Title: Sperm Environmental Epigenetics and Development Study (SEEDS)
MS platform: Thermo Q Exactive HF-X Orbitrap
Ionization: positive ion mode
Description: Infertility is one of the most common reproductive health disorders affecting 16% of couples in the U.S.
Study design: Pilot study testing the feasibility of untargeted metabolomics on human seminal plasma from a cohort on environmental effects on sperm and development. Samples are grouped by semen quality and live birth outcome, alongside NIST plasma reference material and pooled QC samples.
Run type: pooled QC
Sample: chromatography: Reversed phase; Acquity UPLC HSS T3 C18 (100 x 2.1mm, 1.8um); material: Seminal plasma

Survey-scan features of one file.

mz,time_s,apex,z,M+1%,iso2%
172.9926,3,3.9e6,-,-,-
102.9703,5,2.3e7,-,-,-
191.9721,6,2.3e6,-,-,-
227.9383,6,2.2e6,-,-,-
139.9768,6,9.8e5,-,-,-
89.0598,6,9.6e5,-,-,-
102.9703,8,2.3e7,-,-,-
136.9533,8,2.0e7,1,2,-
87.0805,8,4.2e6,-,-,-
172.9925,8,3.9e6,-,-,-
164.9482,8,3.6e6,-,-,-
153.9561,8,3.0e6,-,-,-
101.0962,8,3.0e6,-,-,-
84.0445,8,2.7e6,-,-,-
213.9227,8,2.0e6,-,-,-
163.9404,8,1.9e6,-,-,-
81.0700,8,1.9e6,-,-,-
85.0285,8,1.5e6,-,-,-
158.9769,8,1.0e6,-,-,-
99.0441,8,9.2e5,-,-,-
118.1227,11,1.7e7,-,-,-
90.9767,13,1.5e6,-,-,-
84.0808,13,8.3e5,-,-,-
164.9846,17,2.6e6,-,-,-
187.0082,17,1.6e6,-,-,-
178.9638,17,1.4e6,-,-,-
132.9584,19,1.2e7,-,-,-
83.0216,19,3.6e6,-,-,-
150.9690,20,1.4e7,-,-,-
90.9478,20,6.2e6,-,-,-
134.1177,20,6.1e6,-,-,-
120.9808,26,8.0e6,-,-,-
297.0824,26,5.8e6,-,-,-
183.1417,27,2.5e7,2,14,-
259.2491,27,4.3e6,-,-,-
159.6287,27,3.3e6,-,-,-
365.2758,27,3.3e6,-,-,-
174.6380,27,2.7e6,-,-,-
158.1653,27,2.7e6,-,-,-
243.4732,27,2.5e6,-,-,-
172.1809,27,2.2e6,-,-,-
225.0429,27,2.0e6,-,-,-
165.1311,27,1.9e6,-,-,-
168.1363,27,1.5e6,-,-,-
241.2387,27,1.1e6,-,-,-
79.5863,28,2.5e7,-,-,-
71.5747,28,1.9e7,-,-,-
141.1387,28,1.8e7,-,-,-
287.1753,28,1.8e7,-,-,-
204.2204,28,1.6e7,1,10,-
186.1966,28,1.5e7,1,13,-
166.6365,28,1.2e7,-,-,-
70.0652,28,9.4e6,-,-,-
147.1623,28,4.4e6,-,-,-
98.0965,28,4.4e6,-,-,-
130.1284,28,4.1e6,-,-,-
130.1358,28,3.2e6,-,-,-
110.0965,28,3.0e6,-,-,-
86.0965,28,2.9e6,-,-,-
127.1231,28,2.7e6,-,-,-
138.1258,28,2.1e6,-,-,-
239.6654,28,2.1e6,-,-,-
169.1700,28,1.6e6,-,-,-
101.1074,28,1.6e6,-,-,-
113.1091,28,1.5e6,-,-,-
82.0652,28,1.1e6,-,-,-
75.0917,28,9.7e5,-,-,-
313.1387,29,1.7e7,-,-,-
265.1364,29,9.0e6,-,-,-
146.9444,30,2.7e7,1,16,60
200.9731,30,2.5e7,1,24,28
240.9171,30,2.4e7,-,-,-
256.8946,30,2.4e7,-,-,-
142.9495,30,2.4e7,1,13,-
232.9993,30,2.2e7,-,-,-
106.9633,30,2.2e7,-,-,-
162.9914,30,2.2e7,-,-,-
114.9877,30,2.2e7,1,11,-
258.9277,30,2.0e7,-,-,-
133.9991,30,1.8e7,1,9,-
242.9142,30,1.6e7,-,-,-
138.9915,30,1.6e7,-,-,-
161.0122,30,1.5e7,-,-,-
230.9662,30,1.3e7,-,-,-
165.0245,30,1.3e7,-,-,-
198.9400,30,1.2e7,-,-,-
156.5927,30,1.2e7,-,-,-
102.0093,30,1.2e7,-,-,-
166.9864,30,1.2e7,-,-,-
238.8841,30,1.2e7,-,-,-
124.9738,30,1.1e7,-,-,-
88.9526,30,1.1e7,-,-,-
145.0347,30,1.0e7,1,13,-
260.9247,30,1.0e7,-,-,-
89.9625,30,1.0e7,-,-,-
244.9128,30,9.3e6,-,-,-
172.9788,30,9.2e6,-,-,-
260.8904,30,8.2e6,-,-,-
171.1003,30,7.1e6,-,-,-
134.0355,30,6.0e6,-,-,-
172.9424,30,5.4e6,-,-,-
254.9327,30,5.3e6,-,-,-
91.0241,30,5.2e6,-,-,-
328.8978,30,4.9e6,-,-,-
214.9887,30,4.6e6,-,-,-
107.9730,30,4.3e6,-,-,-
236.9588,30,4.0e6,-,-,-
98.9419,30,3.8e6,-,-,-
274.9053,30,3.7e6,-,-,-
246.9438,30,3.7e6,-,-,-
77.0084,30,3.5e6,-,-,-
163.0452,30,3.4e6,-,-,-
274.9405,30,3.3e6,-,-,-
330.9308,30,3.1e6,-,-,-
146.1616,30,3.0e6,-,-,-
109.5969,30,2.9e6,-,-,-
176.9744,30,2.9e6,-,-,-
172.1319,30,2.9e6,-,-,-
186.9580,30,2.8e6,-,-,-
286.9585,30,2.8e6,-,-,-
134.0015,30,2.6e6,-,-,-
152.9688,30,2.5e6,-,-,-
179.0227,30,2.5e6,-,-,-
284.9254,30,2.3e6,-,-,-
103.9781,30,2.2e6,-,-,-
174.9915,30,2.0e6,-,-,-
188.9549,30,1.7e6,-,-,-
156.9287,30,1.6e6,-,-,-
158.1233,30,1.1e6,-,-,-
98.9596,30,1.1e6,-,-,-
160.9600,31,2.8e7,1,10,66
128.9338,31,1.9e7,1,11,58
258.8915,31,1.5e7,-,-,-
234.1448,31,1.4e7,-,-,-
101.5630,31,1.3e7,-,-,-
117.5762,31,1.2e7,-,-,-
129.1024,31,1.0e7,-,-,-
244.1292,31,9.8e6,-,-,-
202.1914,31,8.3e6,-,-,-
143.0913,31,7.8e6,-,-,-
174.9757,31,5.7e6,-,-,-
131.5833,31,4.7e6,-,-,-
250.9387,31,4.3e6,-,-,-
202.1186,31,4.2e6,-,-,-
102.5709,31,3.8e6,-,-,-
284.1716,31,3.7e6,-,-,-
112.9576,31,3.7e6,-,-,-
161.1285,31,3.6e6,-,-,-
154.9318,31,3.4e6,-,-,-
344.8757,31,3.2e6,-,-,-
251.1601,31,3.0e6,-,-,-
187.1078,31,2.8e6,-,-,-
226.1173,31,2.6e6,-,-,-
185.0919,31,2.5e6,-,-,-
162.5870,31,2.3e6,-,-,-
276.9020,31,2.1e6,-,-,-
130.0855,31,1.8e6,-,-,-
96.9627,31,1.6e6,-,-,-
190.9537,31,1.6e6,-,-,-
308.2179,31,1.6e6,-,-,-
218.1864,31,1.3e6,-,-,-
131.0898,32,9.3e6,-,-,-
133.0973,32,8.6e6,-,-,-
147.1105,32,3.3e6,-,-,-
147.1093,32,2.8e6,-,-,-
215.2231,32,9.1e5,-,-,-
272.9440,33,1.1e7,-,-,-
83.0216,33,2.2e6,-,-,-
168.1472,33,2.1e6,-,-,-
288.9191,33,1.7e6,-,-,-
207.0507,34,2.6e7,-,-,-
225.2050,34,2.2e7,1,11,-
305.1196,34,3.3e6,-,-,-
283.1376,34,2.7e6,-,-,-
241.1789,34,1.7e6,-,-,-
265.0907,34,1.4e6,-,-,-
185.0689,35,9.8e6,-,-,-
245.2336,35,3.1e6,-,-,-
219.0266,36,1.9e7,-,-,-
116.0707,36,1.4e7,-,-,-
84.0422,36,1.1e7,-,-,-
284.1352,36,8.6e6,-,-,-
218.1500,36,7.9e6,-,-,-
182.1023,36,2.2e6,-,-,-
83.0604,36,2.1e6,-,-,-
104.1045,37,2.7e7,-,-,-
104.1105,37,1.5e7,-,-,-
88.0394,37,7.1e6,-,-,-
88.0757,37,2.2e6,-,-,-
104.1131,38,1.3e7,-,-,-
216.0633,38,1.2e7,-,-,-
104.0874,38,6.1e6,-,-,-
234.1085,38,5.0e6,-,-,-
189.1053,38,4.9e6,-,-,-
126.0221,38,3.5e6,-,-,-
138.5815,38,3.4e6,-,-,-
116.0343,38,2.1e6,-,-,-
220.0815,38,1.7e6,-,-,-
87.0554,38,1.5e6,-,-,-
74.0237,38,1.3e6,-,-,-
304.6479,39,7.8e6,-,-,-
191.0663,39,7.0e6,-,-,-
414.1621,39,6.3e6,-,-,-
104.0705,39,5.3e6,-,-,-
86.0965,39,2.7e6,-,-,-
159.0766,39,2.6e6,-,-,-
282.0348,39,2.0e6,-,-,-
205.0683,40,2.3e7,-,-,-
109.0285,40,2.2e7,-,-,-
260.0530,40,1.6e7,-,-,-
129.0548,40,1.5e7,-,-,-
115.0389,40,1.3e7,-,-,-
163.0601,40,1.2e7,-,-,-
223.0926,40,1.2e7,-,-,-
124.0394,40,9.5e6,-,-,-
86.0318,40,9.3e6,-,-,-
81.0336,40,8.6e6,-,-,-
335.0736,40,8.0e6,-,-,-
146.0814,40,7.9e6,-,-,-
147.0654,40,7.8e6,-,-,-
365.1054,40,7.6e6,-,-,-
111.0442,40,7.3e6,-,-,-
173.0211,40,6.8e6,-,-,-
247.0577,40,6.7e6,-,-,-
309.1291,40,5.6e6,-,-,-
252.1077,40,5.5e6,-,-,-
98.0318,40,5.4e6,-,-,-
243.0265,40,4.8e6,-,-,-
170.0448,40,4.5e6,-,-,-
101.0234,40,4.4e6,-,-,-
160.0969,40,4.4e6,-,-,-
112.9999,40,4.3e6,-,-,-
159.0653,40,3.8e6,-,-,-
180.0868,40,3.1e6,-,-,-
73.0285,40,2.9e6,-,-,-
357.0556,40,2.7e6,-,-,-
257.0741,40,2.2e6,-,-,-
317.0625,40,2.1e6,-,-,-
283.0190,40,1.9e6,-,-,-
255.0646,40,1.9e6,-,-,-
87.0441,41,1.4e7,-,-,-
260.1113,41,1.1e7,-,-,-
187.0714,41,8.1e6,-,-,-
155.0105,41,6.2e6,-,-,-
119.0340,41,6.1e6,-,-,-
292.1138,41,5.9e6,-,-,-
117.0548,41,5.1e6,-,-,-
198.0974,41,1.9e6,-,-,-
142.0501,41,1.8e6,-,-,-
264.1077,41,1.1e6,-,-,-
132.0738,42,2.2e7,-,-,-
277.1401,42,2.0e7,-,-,-
94.0652,42,8.6e6,-,-,-
132.0648,42,6.7e6,-,-,-
87.0796,42,4.0e6,-,-,-
116.0686,43,1.8e7,-,-,-
390.1620,43,1.7e7,-,-,-
310.1133,43,1.2e7,-,-,-
110.0714,43,1.0e7,-,-,-
235.1191,43,1.0e7,-,-,-
162.0762,43,9.6e6,-,-,-
157.0610,43,9.2e6,-,-,-
512.1980,43,7.2e6,-,-,-
405.1981,43,5.4e6,-,-,-
511.1639,43,4.8e6,-,-,-
173.0422,43,4.8e6,-,-,-
332.0952,43,4.0e6,-,-,-
93.0548,43,3.7e6,-,-,-
75.0442,43,3.4e6,-,-,-
98.0602,44,1.5e7,-,-,-
366.1396,44,1.4e7,-,-,-
263.0874,44,1.2e7,-,-,-
302.0983,44,1.1e7,-,-,-
282.1184,44,9.9e6,-,-,-
341.1556,44,5.4e6,-,-,-
108.0445,44,5.1e6,-,-,-
116.1071,44,4.8e6,-,-,-
190.0824,44,3.3e6,-,-,-
362.1669,44,3.1e6,-,-,-
245.0772,44,2.7e6,-,-,-
218.1501,44,2.1e6,-,-,-
80.0495,44,1.7e6,-,-,-
358.1357,44,1.4e6,-,-,-
171.0766,45,2.1e7,-,-,-
178.0712,45,2.0e7,-,-,-
176.0919,45,1.8e7,1,7,-
230.7893,45,1.8e7,-,-,-
287.2442,45,1.1e7,-,-,-
100.0758,45,7.3e6,-,-,-
241.0708,45,7.3e6,-,-,-
140.0708,45,3.8e6,-,-,-
114.0551,45,3.5e6,-,-,-
143.0817,45,3.0e6,-,-,-
156.0657,45,2.9e6,-,-,-
322.0221,45,2.6e6,-,-,-
143.0340,45,2.2e6,-,-,-
100.0394,45,2.0e6,-,-,-
83.0492,45,1.3e6,-,-,-
82.0652,45,9.5e5,-,-,-
203.1028,46,1.1e7,-,-,-
384.1501,46,9.3e6,-,-,-
296.6512,46,9.0e6,-,-,-
335.0949,46,7.8e6,-,-,-
217.0821,46,6.6e6,-,-,-
246.0909,46,5.5e6,-,-,-
530.2087,46,4.6e6,-,-,-
191.0664,46,4.5e6,-,-,-
115.0391,46,4.4e6,-,-,-
552.1908,46,4.4e6,-,-,-
213.0871,46,3.6e6,-,-,-
315.1117,46,2.2e6,-,-,-
189.0872,46,1.4e6,-,-,-
130.0865,47,2.6e7,-,-,-
188.1283,47,2.5e7,-,-,-
370.1722,47,2.2e7,-,-,-
248.1129,47,2.2e7,-,-,-
146.1177,47,1.9e7,-,-,-
118.0864,47,1.7e7,-,-,-
238.0381,47,1.2e7,-,-,-
293.1168,47,1.0e7,-,-,-
350.6303,47,1.0e7,-,-,-
84.0809,47,1.0e7,-,-,-
391.1460,47,8.0e6,-,-,-
424.8570,47,6.8e6,3,55,-
259.7998,47,6.2e6,-,-,-
110.0602,47,5.4e6,-,-,-
577.2584,47,4.6e6,-,-,-
389.1962,47,4.4e6,-,-,-
272.1717,47,3.6e6,-,-,-
363.1511,47,3.0e6,-,-,-
129.1024,47,3.0e6,-,-,-
478.7258,47,2.8e6,-,-,-
101.0599,47,2.5e6,-,-,-
246.1085,47,2.1e6,-,-,-
406.1323,47,1.7e6,-,-,-
206.1024,47,1.5e6,-,-,-
257.1245,47,1.1e6,-,-,-
190.0712,47,2.7e7,-,-,-
134.1177,47,9.7e6,-,-,-
346.0095,47,2.4e6,-,-,-
274.0921,49,1.6e7,1,12,-
292.1027,49,7.5e6,-,-,-
169.0609,49,6.9e6,-,-,-
90.0915,49,4.4e6,-,-,-
160.0606,49,4.2e6,-,-,-
657.2359,49,4.0e6,-,-,-
232.0817,49,2.3e6,-,-,-
349.1106,49,2.2e6,-,-,-
93.6020,49,2.0e6,-,-,-
121.0286,49,1.5e6,-,-,-
111.0918,49,1.0e6,-,-,-
164.0920,49,8.1e5,-,-,-
157.0133,49,2.4e7,-,-,-
193.0345,49,2.2e7,-,-,-
129.0184,49,2.2e7,-,-,-
115.0391,49,1.7e7,-,-,-
157.0111,49,1.3e7,-,-,-
212.0078,49,1.1e7,2,15,-
128.0708,49,9.1e6,1,7,-
91.0391,49,8.6e6,-,-,-
103.0391,49,8.2e6,-,-,-
147.0290,49,6.8e6,-,-,-
210.0609,49,6.2e6,-,-,-
438.9810,49,5.1e6,-,-,-
143.0341,49,3.9e6,-,-,-
292.9590,49,3.2e6,-,-,-
207.0501,49,3.0e6,-,-,-
183.0052,49,3.0e6,-,-,-
198.0287,49,2.7e6,-,-,-
139.0028,49,2.5e6,-,-,-
324.0591,49,2.3e6,-,-,-
230.9903,49,2.3e6,-,-,-
423.0083,49,2.3e6,-,-,-
219.9941,49,2.1e6,-,-,-
102.0268,49,2.0e6,-,-,-
85.0887,49,1.8e6,-,-,-
294.0419,49,1.8e6,-,-,-
89.0234,49,1.3e6,-,-,-
291.0112,49,1.3e6,-,-,-
371.0202,49,9.3e5,-,-,-
97.0398,49,8.4e5,-,-,-
151.5606,51,8.5e6,2,16,-
212.1087,51,8.0e6,-,-,-
102.1153,51,5.7e6,-,-,-
316.6612,51,4.7e6,-,-,-
362.5039,51,4.0e6,3,45,-
265.0006,51,2.6e6,-,-,-
185.0423,51,2.2e6,-,-,-
200.0919,51,2.1e6,-,-,-
214.0712,51,2.0e6,-,-,-
216.0980,51,1.7e6,-,-,-
334.1245,51,1.6e6,-,-,-
146.0272,51,9.7e5,-,-,-
278.1234,51,8.2e5,-,-,-
394.8587,52,1.1e7,3,49,-
146.0450,52,7.2e6,-,-,-
319.4860,52,5.2e6,-,-,-
249.0985,52,4.9e6,-,-,-
216.6265,52,4.3e6,-,-,-
272.6274,52,3.8e6,-,-,-
